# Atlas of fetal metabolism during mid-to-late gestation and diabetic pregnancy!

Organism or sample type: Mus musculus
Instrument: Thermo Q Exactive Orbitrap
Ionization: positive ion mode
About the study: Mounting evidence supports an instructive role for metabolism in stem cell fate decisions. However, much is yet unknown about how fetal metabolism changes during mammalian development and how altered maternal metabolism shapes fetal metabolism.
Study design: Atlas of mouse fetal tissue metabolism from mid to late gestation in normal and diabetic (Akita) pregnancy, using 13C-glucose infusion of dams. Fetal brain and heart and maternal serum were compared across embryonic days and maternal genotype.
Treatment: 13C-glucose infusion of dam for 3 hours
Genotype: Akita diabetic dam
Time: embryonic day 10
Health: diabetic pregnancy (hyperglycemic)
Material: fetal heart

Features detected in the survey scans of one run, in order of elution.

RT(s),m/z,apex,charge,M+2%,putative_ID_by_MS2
87,72.8143,1.1e6,-,-,
87,540.4247,8.9e5,1,47,
87,776.2306,8.3e5,-,-,
87,628.1934,8.3e5,1,41,
87,491.7946,7.0e5,2,-,
87,615.3665,6.7e5,-,-,
87,405.5234,6.1e5,-,-,
87,604.4706,6.0e5,-,-,
87,71.0371,5.9e5,-,-,
87,434.0311,5.9e5,-,-,
87,632.3930,5.7e5,-,-,
87,336.5669,5.6e5,3,-,
87,680.4784,5.0e5,-,-,
87,576.3683,4.7e5,-,-,
87,433.7810,4.6e5,-,-,
87,405.2723,4.5e5,-,-,
87,506.2542,4.5e5,-,-,
87,322.1927,4.4e5,-,-,
87,391.4936,4.2e5,-,-,
87,405.7748,4.2e5,-,-,
90,502.3151,9.3e7,1,-,
90,485.2883,1.3e7,1,-,C29H41O6+
90,768.5665,9.7e6,1,13,
90,384.7710,7.2e6,2,-,
90,918.5745,5.4e6,1,17,
90,902.5791,5.0e6,1,23,
90,441.7866,3.5e6,2,-,
90,300.1978,3.4e6,2,-,
90,527.3353,2.4e6,1,-,
90,293.1900,2.3e6,2,-,
90,526.3598,2.0e6,2,-,
90,467.2779,1.7e6,1,-,
90,583.3752,1.6e6,2,-,
90,419.3143,1.1e6,1,-,
90,806.5674,1.1e6,1,-,
90,784.5827,9.2e5,1,-,
90,808.5810,8.2e5,1,-,
90,383.7632,7.3e5,2,-,
90,338.3406,6.9e5,-,-,
90,730.5344,6.6e5,-,-,
90,504.2016,5.6e5,-,-,
90,391.2832,5.2e5,-,-,
90,350.5703,5.1e5,-,-,
90,420.3458,5.0e5,-,-,
90,419.7735,5.0e5,-,-,
90,319.1893,4.5e5,-,-,
90,85.3957,4.4e5,-,-,
90,780.5523,4.3e5,-,-,
90,149.0952,4.3e5,-,-,
90,522.2469,4.3e5,-,-,
90,532.3830,4.2e5,-,-,
92,390.3202,7.2e6,1,23,C21H44NO5+
92,466.1741,6.2e6,1,-,
92,766.5517,5.8e6,1,-,
92,452.3204,5.5e6,1,-,
92,450.3777,4.1e6,1,-,
92,468.1902,3.2e6,1,-,
92,299.2572,2.9e6,1,-,
92,379.2469,2.7e6,1,-,
92,916.5589,2.7e6,1,-,
92,900.5641,2.4e6,1,-,
92,782.5688,2.0e6,1,-,
92,451.1630,1.8e6,1,-,
92,758.5667,1.7e6,1,-,PC 34:2; C42H80NO8P [M+H]+
92,265.2519,1.6e6,1,-,
92,310.3093,1.3e6,1,-,
92,284.2938,1.3e6,-,-,
92,599.3884,1.2e6,1,-,
92,585.3730,1.0e6,1,-,
92,756.5516,9.6e5,1,-,
92,732.5501,8.2e5,-,-,
92,399.2497,6.7e5,-,-,
92,558.4196,6.6e5,-,-,
92,403.3408,6.5e5,-,-,
92,133.1007,6.2e5,-,-,
92,415.3401,6.0e5,-,-,
92,474.2321,6.0e5,-,-,
92,488.3570,5.9e5,-,-,
92,482.4038,5.7e5,-,-,
92,616.4608,5.3e5,-,-,
92,518.3096,5.2e5,-,-,
92,386.2081,4.9e5,-,-,
92,430.2422,4.5e5,-,-,
92,725.4663,4.4e5,-,-,
92,304.2473,4.2e5,-,-,
95,282.2782,2.5e8,1,2,
95,563.5495,8.3e7,1,7,
95,561.5339,6.8e7,1,-,
95,559.5182,1.7e7,1,-,
95,299.3047,1.3e7,1,-,
95,271.2262,2.6e6,1,-,
95,375.3094,2.3e6,1,-,
95,373.2937,2.2e6,1,-,
95,416.2271,2.1e6,1,-,
95,422.3463,2.1e6,1,15,
95,355.2830,1.8e6,-,-,
95,280.2789,1.7e6,-,-,
95,357.2987,1.7e6,1,-,
95,392.3358,1.6e6,-,-,
95,362.2889,1.5e6,-,-,
95,288.2528,1.4e6,-,-,
95,362.7578,1.3e6,2,-,
95,297.2419,1.2e6,-,-,
95,591.5804,1.1e6,1,-,
95,668.4606,1.1e6,1,-,
95,337.1999,1.0e6,-,-,
95,269.2102,9.8e5,-,-,
95,440.3214,8.5e5,-,-,
95,313.2364,8.2e5,-,-,
95,666.4462,7.8e5,-,-,
95,890.4960,7.6e5,1,-,
95,557.5029,7.1e5,-,-,
95,888.4885,6.8e5,-,-,
95,380.3360,6.6e5,-,-,
95,764.5408,6.5e5,-,-,
95,426.3413,6.5e5,-,-,
95,295.2260,6.1e5,-,-,
95,292.2837,6.0e5,-,-,
95,281.2468,5.6e5,-,-,
95,498.3626,5.5e5,-,-,
95,397.2574,5.5e5,-,-,
95,279.1583,5.4e5,-,-,
95,253.2155,5.1e5,-,-,
95,400.3047,5.1e5,-,-,
95,70.5689,4.8e5,-,-,
95,314.3041,4.7e5,-,-,
95,280.2000,4.6e5,-,-,
95,619.6119,4.5e5,-,-,
95,71.0852,4.4e5,-,-,
95,348.2008,4.3e5,-,-,
98,280.2627,2.8e8,1,-,C18H34NO+
98,297.2891,2.9e7,1,2,C18H37N2O+
98,298.2731,1.6e7,1,-,
98,537.5340,1.1e7,1,7,C34H69N2O2+
98,263.2362,9.9e6,1,-,C18H31O+
98,243.1823,8.1e6,2,-,
98,404.2175,7.9e6,1,58,
98,387.1917,7.1e6,1,17,
98,535.5183,4.4e6,1,-,
98,267.1220,2.4e6,1,-,
98,245.2258,1.6e6,1,-,
98,282.2251,1.6e6,-,-,
98,442.3364,1.6e6,1,41,
98,286.2732,1.3e6,-,-,
98,382.2788,1.2e6,-,-,
98,295.2737,1.1e6,-,-,
98,790.3776,1.1e6,-,-,
98,500.3779,1.0e6,-,-,
98,286.2369,8.6e5,-,-,
98,336.3099,7.4e5,-,-,
98,105.0701,7.2e5,-,-,
98,304.1746,6.8e5,-,-,
98,282.4050,6.6e5,-,-,
98,105.0692,6.4e5,-,-,
98,456.3520,6.1e5,-,-,
98,285.2049,6.0e5,-,-,
98,730.4180,5.8e5,-,-,
98,484.3832,5.7e5,-,-,
98,288.3032,5.6e5,-,-,
98,184.1691,5.2e5,-,-,
98,70.0650,5.1e5,-,-,
98,348.3099,5.1e5,-,-,
98,267.1947,5.0e5,-,-,
98,279.2313,4.9e5,-,-,
98,247.2415,4.2e5,-,-,
101,404.2057,1.2e8,1,4,C22H30NO6+
101,316.3200,3.6e7,1,2,C19H42NO2+
101,387.1792,3.5e7,1,3,
101,296.2575,1.9e7,1,2,
101,278.2473,1.5e7,1,11,
101,256.2627,1.4e7,1,-,Palmitamide; C16H33NO [M+H]+
101,316.2837,1.2e7,1,-,
101,420.2004,1.0e7,1,-,
101,283.1168,6.6e6,1,-,
101,403.1741,6.0e6,1,-,
101,228.2316,3.5e6,1,-,
101,296.1848,3.3e6,1,-,
101,310.2367,3.1e6,1,-,
101,384.2944,2.6e6,1,-,
101,509.5027,2.1e6,1,-,
101,485.3573,1.7e6,1,-,
101,324.2369,1.7e6,-,-,
101,272.1851,1.5e6,-,-,
101,270.2421,1.3e6,-,-,
101,481.4712,1.1e6,1,-,
101,280.3116,1.1e6,-,-,
101,507.4871,1.1e6,-,-,
101,418.1848,1.1e6,-,-,
101,282.3275,1.0e6,-,-,
101,280.1368,9.4e5,-,-,
101,282.1541,8.4e5,-,-,
101,340.2683,7.0e5,-,-,
101,398.3103,6.8e5,-,-,
101,302.2316,6.1e5,-,-,
101,300.2889,5.9e5,-,-,
101,417.1532,5.9e5,-,-,
101,291.2420,5.7e5,-,-,
101,800.5562,4.7e5,-,-,
101,196.1692,4.4e5,-,-,
101,83.0850,4.3e5,-,-,
101,281.1011,4.3e5,-,-,
101,261.2208,4.2e5,-,-,
101,265.1062,4.2e5,-,-,
101,280.3281,4.2e5,-,-,
101,385.1635,4.2e5,-,-,
103,419.1687,1.6e7,1,5,C22H27O8+
103,219.1867,1.1e7,1,-,
103,436.1953,9.3e6,1,-,C22H30NO8+
103,314.2679,7.7e6,1,-,
103,294.2419,7.4e6,1,-,
103,401.1583,5.1e6,1,-,
103,312.2522,3.7e6,1,-,
103,326.2526,2.8e6,1,74,
103,292.2261,2.4e6,1,-,
103,309.2261,2.3e6,-,-,
103,200.2004,1.9e6,1,-,
103,119.0484,1.3e6,-,-,
103,249.1689,1.3e6,-,-,
103,434.1796,1.1e6,-,-,
103,266.1957,1.1e6,-,-,
103,288.3452,9.9e5,-,-,
103,308.2208,9.8e5,-,-,
103,288.3056,9.5e5,-,-,
103,307.2370,9.1e5,-,-,
103,332.3148,7.2e5,-,-,
103,228.1953,7.0e5,-,-,
103,400.3410,7.0e5,-,-,
103,368.2996,6.5e5,-,-,
103,255.1585,6.4e5,-,-,
103,280.1413,6.1e5,-,-,
103,242.2108,5.5e5,-,-,
103,274.0831,5.3e5,-,-,
103,231.1585,5.2e5,-,-,
103,365.3000,4.8e5,-,-,
103,254.2470,4.6e5,-,-,
103,399.1428,4.6e5,-,-,
103,426.3565,4.5e5,-,-,
103,288.4197,4.3e5,-,-,
103,111.0804,4.2e5,-,-,
103,143.1063,4.2e5,-,-,
106,288.2887,1.6e8,1,2,
106,163.1325,1.1e7,1,-,
106,251.1847,5.1e6,1,-,
106,180.1590,3.2e6,-,-,
106,258.2784,2.7e6,1,-,
106,360.2005,1.7e6,-,-,
106,276.2316,1.6e6,1,-,
106,330.2628,1.6e6,1,-,
106,496.3382,1.5e6,1,-,
106,242.1744,1.5e6,-,-,
106,520.3385,1.1e6,-,-,
106,325.2477,1.1e6,-,-,
106,200.1640,9.7e5,-,-,
106,279.0926,8.0e5,-,-,
106,268.2110,8.0e5,-,-,
106,214.1796,7.4e5,-,-,
106,171.1011,7.2e5,-,-,
106,198.1848,7.0e5,-,-,
106,271.1772,6.4e5,-,-,
106,326.2317,6.3e5,-,-,
106,169.0855,5.4e5,-,-,
106,774.5771,5.2e5,-,-,
106,153.0906,4.6e5,-,-,
106,228.1589,4.4e5,-,-,
106,267.1584,4.4e5,-,-,
106,248.1638,4.3e5,-,-,
109,171.1488,4.5e6,1,-,
109,186.1484,4.0e6,-,-,
109,244.1903,1.7e6,-,-,
109,388.2527,1.6e6,-,-,
109,450.1745,1.1e6,-,-,
109,432.2792,1.1e6,-,-,
109,469.1741,1.1e6,-,-,
109,288.2719,1.1e6,-,-,
109,199.1323,9.1e5,-,-,
109,288.2338,7.9e5,-,-,
109,191.1273,7.8e5,-,-,
109,304.2835,7.6e5,-,-,
109,115.0753,7.4e5,-,-,
109,246.1694,6.8e5,-,-,
109,123.0803,6.7e5,-,-,
109,288.2753,6.2e5,-,-,
109,476.3046,6.1e5,-,-,
109,181.1218,5.9e5,-,-,
109,225.1115,5.8e5,-,-,
109,262.1644,5.8e5,-,-,
109,433.1479,5.7e5,-,-,
109,226.1795,5.5e5,-,-,
109,211.1323,5.4e5,-,-,
109,435.1643,5.0e5,-,-,
109,169.1219,4.9e5,-,-,
109,229.1429,4.6e5,-,-,
111,241.1904,2.2e7,1,-,
111,172.1328,1.8e7,1,-,C9H18NO2+
111,230.2472,7.0e6,1,-,
111,193.1431,3.5e6,-,-,
111,343.2942,2.3e6,-,-,
111,212.1641,1.9e6,-,-,
111,344.2268,1.9e6,-,-,
111,210.1694,1.8e6,-,-,
111,155.1063,1.4e6,-,-,
111,109.1013,1.3e6,-,-,
111,221.1642,1.1e6,-,-,
111,210.1484,7.9e5,-,-,
111,224.1638,7.6e5,-,-,
111,215.1272,7.4e5,-,-,
111,182.1536,6.2e5,-,-,
111,371.3257,6.2e5,-,-,
111,141.0906,6.1e5,-,-,
111,183.1014,5.6e5,-,-,
111,245.1853,5.5e5,-,-,
111,140.1066,5.3e5,-,-,
111,243.2061,5.2e5,-,-,
111,213.1479,5.1e5,-,-,
111,207.1011,4.4e5,-,-,
111,197.1165,4.3e5,-,-,
114,302.1951,1.2e7,1,-,
114,135.1013,1.1e7,1,-,
114,229.1904,8.0e6,1,-,
114,190.1434,5.0e6,1,29,
114,221.1692,3.0e6,2,-,
114,152.1278,2.5e6,-,-,
114,170.1536,2.3e6,-,-,
114,449.1429,9.3e5,-,-,
114,313.3203,8.0e5,-,-,
114,292.2110,7.4e5,-,-,
114,460.2166,7.0e5,-,-,
114,230.1744,5.7e5,-,-,
114,198.1485,5.6e5,-,-,
114,271.1166,4.9e5,-,-,
114,250.2003,4.6e5,-,-,
114,441.3308,4.6e5,-,-,
114,117.0910,4.6e5,-,-,
117,192.1589,1.2e9,1,-,Triisopropanolamine; C9H21NO3 [M+H]+
117,174.1485,1.2e7,1,-,C9H20NO2+
117,275.1414,6.4e6,-,-,
117,88.0752,4.3e6,-,-,
117,256.1745,3.2e6,-,-,
117,215.1747,2.4e6,-,-,
117,239.1479,2.0e6,-,-,
117,341.2423,1.5e6,-,-,
117,218.1380,6.9e5,-,-,
117,241.1061,6.0e5,-,-,
120,201.1591,1.2e8,1,-,
120,184.1329,9.3e6,1,-,C10H18NO2+
120,192.1491,4.0e6,-,-,
120,391.2957,3.8e6,1,-,
120,256.1300,3.4e6,-,-,
120,160.1328,3.1e6,-,-,C8H18NO2+
120,195.1222,2.8e6,-,-,
120,285.2891,2.5e6,1,-,
120,156.1380,2.4e6,-,-,
120,301.1272,1.8e6,-,-,
120,247.1657,1.5e6,-,-,
120,223.1411,1.4e6,-,-,
120,310.2215,8.5e5,-,-,
120,390.2998,8.2e5,-,-,
120,285.1324,7.8e5,-,-,
120,212.1486,7.3e5,-,-,
120,487.4262,7.0e5,-,-,
120,202.1563,6.9e5,-,-,
120,261.1260,6.3e5,-,-,
120,216.1590,6.3e5,-,-,
120,302.1587,6.3e5,-,-,
120,139.1114,5.7e5,-,-,
120,304.2221,4.2e5,-,-,
122,200.1448,4.0e7,1,2,
122,199.1484,9.3e6,-,-,
122,187.1438,4.6e6,-,-,C9H19N2O2+
122,114.0914,3.6e6,1,-,
122,217.1713,3.2e6,1,-,
122,158.1172,1.7e6,-,-,
122,481.4155,1.4e6,-,-,
122,142.1224,9.1e5,-,-,
125,170.1172,2.4e6,1,-,C9H16NO2+
125,171.1123,1.5e6,-,-,C8H15N2O2+
128,146.1172,7.1e5,-,-,C7H16NO2+
128,162.1122,5.3e5,-,-,
128,168.1226,4.3e5,-,-,
131,198.0521,1.9e7,1,-,
131,181.0257,1.1e7,1,-,
131,192.1850,1.2e6,-,-,
131,222.0520,9.8e5,-,-,
131,462.2965,7.3e5,-,-,
131,460.2810,4.3e5,-,-,
134,206.1383,1.2e6,-,-,
134,151.0962,6.5e5,-,-,
134,173.1282,6.4e5,-,-,
137,208.1539,1.6e6,1,-,
137,156.1016,1.4e6,1,-,
143,246.1693,1.5e6,-,-,
143,120.0556,1.2e6,-,-,
143,298.0959,5.2e5,1,-,
146,223.1170,1.6e6,1,-,
146,240.1435,1.2e6,1,4,
146,272.2940,6.9e5,1,-,
152,123.0552,2.9e6,1,-,C6H6N2O [M+H]+
155,130.0861,8.5e5,1,-,C6H12NO2+
158,202.1796,8.7e6,1,-,
161,244.2629,3.2e6,1,1,C15H34NO+
